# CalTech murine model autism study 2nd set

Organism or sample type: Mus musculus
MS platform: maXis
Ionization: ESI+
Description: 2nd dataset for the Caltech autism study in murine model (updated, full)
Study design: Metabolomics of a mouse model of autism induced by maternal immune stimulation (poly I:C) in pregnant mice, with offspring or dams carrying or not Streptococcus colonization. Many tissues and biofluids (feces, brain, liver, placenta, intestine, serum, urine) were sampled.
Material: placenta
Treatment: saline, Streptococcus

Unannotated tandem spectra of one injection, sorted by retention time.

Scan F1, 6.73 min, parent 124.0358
MZ = [113.9650,117.9623,124.0387]
relInt = [45,50,100]

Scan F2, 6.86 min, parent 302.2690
MZ = [85.0846,118.0878,120.0666,122.0841,139.1096,145.0169,149.9431,154.9410,197.2284,210.1279,216.9449,217.1576,229.0002,237.0285,239.1795,241.0504,241.2118,241.2745,243.1734,255.0435,255.1578,255.9930,256.2686,257.1188,257.9673,261.0677,262.8100,262.9096,264.9732,283.1413,284.2172,289.2080,290.1338,300.0378,302.2672]
relInt = [22,10,36,65,16,11,12,15,11,19,15,13,16,30,22,10,10,14,14,11,12,11,17,11,8,6,9,12,12,8,15,6,21,6,100]

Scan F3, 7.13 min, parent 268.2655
MZ = [95.0898,100.0776,130.9889,140.9859,146.0978,154.0815,156.0041,163.0281,169.0475,177.1493,178.0735,192.9919,193.0176,195.0233,213.1185,221.0403,227.0925,229.1098,239.0417,241.1289,243.2053,250.0997,251.2048,253.1299,268.2655]
relInt = [3,7,3,6,5,4,5,3,6,4,4,5,4,4,5,4,4,4,4,3,6,5,3,3,100]

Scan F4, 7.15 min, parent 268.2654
MZ = [86.9905,95.0858,100.0775,107.0861,114.9560,119.0870,131.0863,137.0474,145.0498,155.9773,185.0347,197.0176,199.1227,213.1441,221.0295,226.1034,234.9653,246.1006,247.0069,248.0117,248.9911,250.1493,255.0966,268.2666]
relInt = [7,8,9,8,10,5,8,8,6,9,7,3,10,11,4,9,8,9,13,8,4,5,6,100]

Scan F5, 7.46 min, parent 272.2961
MZ = [104.0376,113.1340,119.0853,123.8564,127.1521,138.8920,141.0540,151.1111,154.9408,155.0961,163.0188,184.0644,211.0065,212.9646,212.9865,225.0540,239.0408,254.1385,254.2456,272.2942]
relInt = [6,2,3,4,4,2,4,2,4,4,4,3,3,2,3,2,2,2,2,100]

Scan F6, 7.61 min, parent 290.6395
MZ = [98.9763,104.1058,125.0027,127.0797,131.0875,133.1028,135.0829,136.9336,146.0291,149.0081,153.9138,166.9062,170.1102,176.1501,177.0537,180.9625,181.0214,184.0758,190.9643,198.9648,210.9659,216.9732,228.9764,240.0346,240.1076,242.1833,244.0257,245.1097,271.2842]
relInt = [18,93,33,21,26,26,21,33,20,22,25,18,17,18,31,18,19,100,20,25,43,24,21,19,44,29,20,25,18]

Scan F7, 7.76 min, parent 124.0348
MZ = [79.0375,80.0483,120.9727,124.0349]
relInt = [88,83,100,46]

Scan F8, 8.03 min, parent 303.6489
MZ = [81.0703,94.0704,98.9739,104.1081,112.9948,117.0706,134.0659,149.1141,159.1195,162.9472,164.1119,175.0614,184.0735,192.9536,201.0981,201.9936,210.0799,210.9755,227.9967,240.0961,254.2836,255.9736,258.0257,264.0292,269.1917,273.0250,284.2896,287.1068,291.0911,295.1357,296.0607]
relInt = [47,34,44,68,60,100,39,52,37,39,50,52,45,50,39,55,52,35,45,100,66,47,81,39,42,45,42,45,76,42,60]

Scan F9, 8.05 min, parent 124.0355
MZ = [78.0335,84.9565,113.9457,113.9669,120.9840,124.0386]
relInt = [43,30,30,30,25,100]

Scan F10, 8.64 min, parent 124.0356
MZ = [97.0140,124.0371]
relInt = [36,100]

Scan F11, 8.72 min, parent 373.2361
MZ = [116.0696,118.0885,121.1046,164.1229,164.9209,175.1484,183.1729,185.1163,198.1914,203.1422,214.9510,223.1690,224.1005,225.1750,239.2720,254.2426,256.2684,257.2424,267.1696,279.1367,283.2663,283.9863,316.1057,324.3222,325.1058,341.8197,344.1652,346.1970,353.2091,353.2908,358.0761,364.0687,371.1148,371.2852,371.3414,373.2346]
relInt = [4,4,4,6,6,4,4,6,4,5,5,6,4,4,4,5,18,7,4,4,4,4,5,4,6,6,4,7,4,5,6,4,5,19,26,100]

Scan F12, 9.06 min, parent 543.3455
MZ = [86.0987,89.0620,102.0546,104.1075,105.1128,118.9191,146.9818,163.0184,184.0755,198.9657,210.9718,212.0516,216.9765,221.0676,228.9818,260.9263,291.2354,341.3069,359.2566,372.2401,421.2703,477.2290,487.2805,488.2823,506.2898,506.3607,507.3684,513.8122,514.3070,524.3674,529.3741,543.3461]
relInt = [4,2,3,44,2,2,9,2,6,3,2,3,3,2,2,2,2,10,2,3,3,5,75,12,3,5,3,5,3,5,5,100]

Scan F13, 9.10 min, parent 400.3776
MZ = [85.0279,86.0996,120.0904,123.0488,129.0683,129.0893,130.0960,132.0960,133.0820,136.0833,162.1422,165.0924,204.1972,263.2829,297.0218,298.2455,298.3112,298.9528,299.3198,313.2151,314.1880,319.1921,331.2159,337.0611,337.2039,338.2079,355.2178,367.1938,378.4676,379.2678,379.7445,388.2749,395.8017,398.3199,398.7613,400.3822]
relInt = [14,5,8,5,4,34,8,8,5,11,5,8,6,5,4,5,41,5,6,6,8,6,20,4,50,14,10,7,6,6,6,5,5,5,20,100]

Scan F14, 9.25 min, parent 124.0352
MZ = [77.0382,104.9750,115.9677,116.9720,121.0320,124.0360]
relInt = [43,30,55,45,52,100]

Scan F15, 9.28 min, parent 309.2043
MZ = [111.0415,113.1367,131.0014,137.0444,156.8930,171.0158,177.1240,189.0427,193.1175,202.8857,212.2342,218.9274,221.1325,227.0376,238.7647,238.9165,239.1003,241.1353,243.9268,243.9727,248.0036,249.1767,251.0388,252.9449,266.9414,267.1970,270.3242,280.9200,291.2557,293.2488,294.1270,309.2044]
relInt = [4,16,5,6,5,5,4,6,5,5,6,5,11,6,7,4,5,5,4,6,7,4,5,5,4,4,4,4,7,5,4,100]

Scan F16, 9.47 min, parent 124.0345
MZ = [80.0538,97.0650,97.0741,102.9717,115.9646]
relInt = [100,58,66,68,60]

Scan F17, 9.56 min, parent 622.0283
MZ = [108.0672,143.1063,184.0750,185.0797,210.0977,233.0696,247.9433,267.9414,269.9409,290.0168,291.9768,322.2624,331.9544,343.1968,349.9593,355.2162,357.2525,363.1568,431.7744,478.3237,488.3560,489.7989,507.2832,507.3578,540.0084,546.8240,549.6443,558.0086,571.2711,576.4063,604.5095,619.3660,619.4399,620.3594,620.4489,622.0278]
relInt = [4,4,93,9,4,5,6,7,6,5,4,4,8,4,4,4,5,4,4,5,4,4,5,4,13,4,7,5,5,8,4,7,100,6,21,82]

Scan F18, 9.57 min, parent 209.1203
MZ = [79.0554,83.0438,91.0536,94.0755,95.0883,96.0928,97.0638,100.9933,105.0725,107.0796,112.9926,116.9815,117.0579,119.0876,123.0643,125.0353,126.9048,131.0026,132.0085,143.9898,149.0143,150.0639,155.9762,156.0972,167.0253,167.1463,168.0294,172.0990,177.0504,181.1064,183.0925,187.0314,189.1618,200.1165,209.1207]
relInt = [2,3,3,3,3,4,5,3,5,2,3,2,2,3,2,4,2,8,2,3,22,3,4,3,16,4,3,4,3,16,4,4,3,3,100]

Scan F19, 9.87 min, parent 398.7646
MZ = [124.9970,131.0859,140.0626,161.8352,163.0137,174.9852,180.9596,181.0274,184.0774,216.9829,250.0612,277.2206,279.1223,285.0630,292.8061,304.1864,319.1936,331.2204,334.7817,337.2065,338.1731,338.2159,339.2269,345.8639,354.9251,355.2105,355.2339,357.2227,360.2276,363.2976,377.9729,378.7412,396.2994,396.4212,397.2352,398.7614]
relInt = [7,7,6,11,18,7,14,7,16,7,7,6,7,8,6,8,8,25,9,100,7,20,21,9,12,12,11,8,8,7,7,8,10,12,11,52]

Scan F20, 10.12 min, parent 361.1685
MZ = [140.9861,142.9802,142.9993,155.0202,156.9974,157.0196,161.0121,165.0261,168.0104,174.9949,179.0352,182.9975,183.0341,185.0155,189.0098,191.0063,201.0061,203.0214,209.0086,211.0273,217.0275,219.0672,223.0275,225.0466,229.0407,237.0397,241.0374,249.0516,251.0405,263.0592,265.0768,266.0810,267.0733,343.1965,359.1663,361.1703]
relInt = [15,7,9,7,6,9,7,6,7,7,6,6,12,9,9,6,8,20,8,8,8,7,10,8,13,9,10,6,7,23,12,9,10,9,19,100]

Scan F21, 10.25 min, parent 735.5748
MZ = [125.0015,184.0742,185.0769,379.2821,380.2861,732.5513,733.5631,735.5766]
relInt = [3,100,7,76,14,4,2,11]

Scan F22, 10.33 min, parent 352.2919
MZ = [85.1009,86.0971,95.0883,97.0986,125.0005,184.0737,185.0760,193.0903,239.2413,256.2655,264.2243,264.2690,265.2702,308.2483,331.3022,343.2873,343.7856,344.2884,350.3042]
relInt = [3,8,4,2,3,100,5,2,3,5,4,77,9,3,5,42,8,3,2]

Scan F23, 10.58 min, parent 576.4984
MZ = [88.0932,119.0890,155.0591,169.0225,184.0735,185.0730,207.9571,219.1737,228.2114,280.1225,281.1361,292.0983,298.3125,299.3154,305.2064,316.3148,317.0844,317.3369,337.1711,369.2136,389.7197,407.2523,420.7544,426.3217,427.7526,478.3232,491.0081,494.7021,502.3419,521.5068,533.1875,534.7760,551.5601,574.4993,574.5721,576.4991]
relInt = [3,2,2,2,5,4,2,32,2,2,2,2,46,4,2,3,2,3,2,2,2,2,2,2,2,3,2,2,2,2,3,2,2,3,2,100]

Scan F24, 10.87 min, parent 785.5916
MZ = [124.9998,184.0741,185.0799,781.5577,782.5667,783.5651,785.5888]
relInt = [4,100,6,4,11,3,12]

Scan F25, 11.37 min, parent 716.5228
MZ = [95.0865,98.9821,123.1254,124.9999,177.1527,184.0741,185.0725,186.1288,204.0882,239.2348,240.2383,244.1678,247.0227,263.2359,306.2566,313.2740,337.2762,407.1741,540.5499,575.3685,575.3975,575.5018,576.4310,576.5125,577.5115,595.4213,646.1652,713.5396,714.5692,716.5189]
relInt = [3,3,2,3,2,100,9,2,4,4,2,2,3,6,3,3,4,2,3,2,3,98,3,37,8,2,2,2,5,51]

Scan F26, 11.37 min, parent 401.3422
MZ = [95.0858,107.0896,130.9921,178.9996,181.1002,184.0723,199.9601,204.9988,215.0250,228.9380,257.9998,271.9831,275.2355,295.0881,299.2430,303.2549,309.1656,315.2798,329.8156,340.2299,355.3275,357.2297,363.8974,365.3176,366.6521,368.7633,373.2581,377.2600,379.2577,383.3302,387.7574,389.2596,389.7058,389.7570,399.3492,401.3416]
relInt = [4,4,5,4,5,15,4,5,4,8,5,7,4,5,4,6,4,6,5,5,4,4,4,10,4,4,4,5,4,12,11,9,5,11,5,100]

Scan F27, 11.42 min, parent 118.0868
MZ = [94.9487,118.0872]
relInt = [2,100]

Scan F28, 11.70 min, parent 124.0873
MZ = [115.9652,124.0876]
relInt = [12,100]

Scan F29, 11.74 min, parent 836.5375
MZ = [124.9992,131.0841,135.1151,149.1358,184.0740,185.0770,341.3053,342.3118,385.2751,575.5016,649.5204,650.5240,651.5349,652.5355,653.5381,832.5778,833.5854,834.4799,834.5269,834.5953,836.5389]
relInt = [7,2,2,3,100,12,5,2,2,3,5,3,41,18,9,14,14,3,5,9,13]

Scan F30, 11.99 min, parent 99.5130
MZ = [88.5028,89.0061,90.5092,97.0097,98.0057,99.5135]
relInt = [14,9,14,100,8,17]

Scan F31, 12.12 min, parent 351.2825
MZ = [81.0731,86.0976,95.0883,97.0999,110.8792,117.1385,125.0003,131.0850,165.1653,184.0748,184.1510,185.0726,203.9284,218.8939,220.2108,241.8004,245.2208,262.2536,263.2606,267.1452,284.2746,294.1980,341.8026,342.2863,342.7216,344.2771,349.1923]
relInt = [3,5,2,6,3,3,14,4,4,100,4,4,3,3,3,3,4,63,24,3,3,3,4,20,3,3,5]

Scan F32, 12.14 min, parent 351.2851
MZ = [86.1063,93.0687,95.0898,97.1015,125.0013,126.1264,149.1302,179.0984,184.0742,185.0764,209.1343,220.2001,225.1056,229.1002,239.1060,239.2145,240.2411,254.9130,256.2652,262.2538,263.2596,264.2684,265.2688,284.2919,291.1655,301.2463,342.2804,343.2166,349.1786]
relInt = [6,3,9,4,6,3,4,4,100,9,2,3,2,2,4,5,6,6,10,33,12,7,3,7,5,4,12,4,5]

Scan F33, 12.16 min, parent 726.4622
MZ = [87.0438,327.0758,339.2896,439.2013,495.2639,540.4741,551.3335,607.3912,608.3925,663.4540,664.4598,665.4627,685.4355,686.4388,687.4425,723.5405,724.5240]
relInt = [2,2,4,3,7,3,5,4,2,11,11,2,100,41,11,7,6]

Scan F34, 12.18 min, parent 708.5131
MZ = [87.0455,125.0012,184.0744,185.0758,186.0770,383.1440,439.2047,495.2674,496.2682,551.3290,552.3320,607.3923,608.3981,663.4531,664.4593,705.5923,706.1422,706.5413,708.5115]
relInt = [8,5,100,8,3,4,7,13,3,8,5,10,3,12,7,9,4,25,18]

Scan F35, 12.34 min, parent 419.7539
MZ = [83.0874,86.0951,127.1488,128.1541,129.0636,131.0036,149.0198,154.9760,156.9990,163.0192,166.9869,171.0161,184.0731,196.0304,208.0014,225.0077,225.0532,229.0163,239.0404,245.0513,249.0404,251.0783,255.2313,265.0474,276.0336,276.1583,293.1759,329.0387,337.1746,352.6737,353.1843,354.6766,360.9968,361.1663,390.6669,402.2107]
relInt = [15,19,71,13,13,15,69,13,18,38,18,26,100,13,14,17,13,18,17,12,27,14,13,14,13,15,20,13,29,18,14,14,13,26,14,15]

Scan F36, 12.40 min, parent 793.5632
MZ = [86.0961,117.0709,130.0692,146.9816,184.0741,185.0762,186.0809,201.1659,204.1560,233.1725,267.2691,341.3021,354.2801,604.5361,605.5490,606.5522,621.4771,649.5062,651.5361,652.5378,653.5434,654.5475,663.4553,789.6194,790.6182,791.5737,791.6185,793.5582]
relInt = [2,3,2,2,100,13,4,2,2,2,5,2,3,2,9,3,2,2,57,29,7,3,2,8,8,3,2,16]

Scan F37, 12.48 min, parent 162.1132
MZ = [84.9466,102.9595,116.9711,117.9618,119.9763,133.9750,138.9574,141.9805,160.0654,162.1146]
relInt = [5,9,14,6,12,8,6,7,6,100]

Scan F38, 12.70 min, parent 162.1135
MZ = [105.0025,117.9810,135.9672,135.9950,143.9482,143.9579,156.9927,162.1120]
relInt = [9,30,4,7,4,6,4,100]

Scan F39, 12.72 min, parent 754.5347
MZ = [81.0690,86.1012,101.0697,121.1024,125.0016,131.0851,146.9816,171.1125,184.0736,185.0800,200.0163,230.1507,264.2805,337.2724,339.2900,361.2813,383.1694,466.5192,494.3361,549.4201,549.4913,550.4987,571.4564,572.4802,613.5485,695.3966,695.4625,696.4816,697.4762,746.5456,751.5451,752.3799,752.4980,752.5547,752.5882,754.5333]
relInt = [2,4,3,4,6,4,24,2,100,4,2,3,3,3,4,3,2,3,2,2,7,4,9,12,2,3,12,6,2,2,4,2,3,3,3,75]

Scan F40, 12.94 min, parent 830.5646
MZ = [86.0980,87.0433,119.0872,124.9993,145.0822,146.9857,184.0742,185.0806,200.1256,203.1331,208.0031,287.1799,316.2057,339.2857,445.8521,474.3739,484.1804,503.3467,625.5221,645.4745,647.4992,648.5067,649.5190,650.5217,651.5452,771.4892,772.5140,773.4911,826.5864,827.5289,827.5881,828.5429,828.6175,830.5740]
relInt = [4,10,5,3,3,10,100,3,3,4,4,5,2,3,2,2,2,2,5,3,12,7,8,6,6,12,4,3,4,2,4,2,3,42]
